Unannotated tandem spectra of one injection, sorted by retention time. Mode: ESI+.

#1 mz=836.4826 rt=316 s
m/z|Relative intensity [%]
341.2659|100
342.2692|20
421.2225|16
422.2261|3

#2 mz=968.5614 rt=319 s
m/z|Relative intensity [%]
385.2918|15
386.2953|3
429.3181|100
430.3215|25
431.3235|2

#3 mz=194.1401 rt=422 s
m/z|Relative intensity [%]
83.0609|31
85.0766|36
97.0765|43
109.0775|38
110.0716|51
111.0920|72
112.0873|97
124.0871|33
135.0441|57
136.0869|100
138.1026|31
149.0820|52
150.1025|29
151.0996|38
152.1202|42
153.1132|58
177.1133|75
194.1428|81

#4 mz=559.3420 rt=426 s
m/z|Relative intensity [%]
95.0505|8
127.0224|4
128.9243|8
133.0874|3
149.0981|3
183.0862|3
188.9790|3
204.9570|9
222.9443|4
222.9645|81
223.9684|7
254.2860|4
261.0203|3
279.0269|100
280.0302|16
281.0273|9
335.0957|15
447.3542|3

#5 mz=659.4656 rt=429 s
m/z|Relative intensity [%]
89.0610|5
117.0922|2
133.0868|2
138.9473|1
177.1149|1
419.2625|5
420.2665|1
491.2870|5
659.4637|100

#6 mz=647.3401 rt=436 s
m/z|Relative intensity [%]
89.0610|3
109.8770|2
117.0920|2
125.1060|2
149.1934|2
329.7443|2
521.5449|3
527.4008|11
647.3402|100

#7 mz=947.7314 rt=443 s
m/z|Relative intensity [%]
81.0708|4
90.9778|3
95.0866|7
97.1021|3
123.1182|3
276.2137|3
384.0435|2
393.2949|3
576.5262|4
597.4953|11
603.5468|3
625.5240|5
762.7930|2
818.2419|3
879.7393|100
880.7446|81
881.7470|17
898.8569|3

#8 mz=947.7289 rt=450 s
m/z|Relative intensity [%]
79.0551|3
81.0707|6
83.0866|4
90.9777|4
93.0709|3
95.0869|9
107.0862|3
109.1022|4
181.9367|3
509.7222|3
575.5115|5
597.4999|10
598.4994|4
599.5002|3
625.5272|3
879.7399|100
880.7426|81
881.7483|20

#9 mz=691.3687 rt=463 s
m/z|Relative intensity [%]
80.9491|2
85.1022|1
87.0451|1
89.0607|2
90.9779|2
117.0922|2
158.9660|2
208.8915|2
226.9534|1
236.1773|1
239.0893|1
250.3088|1
343.2209|1
352.9028|1
360.6547|1
571.4160|18
572.4178|8
691.3672|100

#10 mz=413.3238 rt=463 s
m/z|Relative intensity [%]
80.9488|2
82.9461|2
85.0773|1
90.9772|7
91.9659|1
119.0872|1
132.8999|1
158.9660|1
218.9210|1
298.1302|1
301.1470|2
327.2278|4
373.2372|1
396.4257|1
413.3235|100

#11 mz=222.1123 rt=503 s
m/z|Relative intensity [%]
89.0613|14
91.0555|14
113.9652|26
119.0495|29
131.9756|10
137.9660|18
141.9606|22
155.9746|100
156.9824|50
159.9481|14
159.9693|28
163.0409|6
174.9952|16
177.9564|67
178.1253|25
182.9630|7
200.9722|94
222.1161|62

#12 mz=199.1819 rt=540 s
m/z|Relative intensity [%]
88.9690|19
95.0505|12
100.0761|21
107.9517|12
125.0044|11
125.9627|12
128.9508|100
135.9452|31
140.0466|30
146.9613|70
153.9580|25
155.9744|24
158.9635|38
176.9738|13
177.9588|13
181.0884|11
194.9437|27
199.1804|39

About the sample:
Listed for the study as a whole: Homo sapiens, environmental samples
Mass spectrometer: Orbitrap (Q-Exactive)
Study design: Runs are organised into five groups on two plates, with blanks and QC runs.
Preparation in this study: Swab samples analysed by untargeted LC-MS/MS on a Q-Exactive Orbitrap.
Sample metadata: material: swab
MassIVE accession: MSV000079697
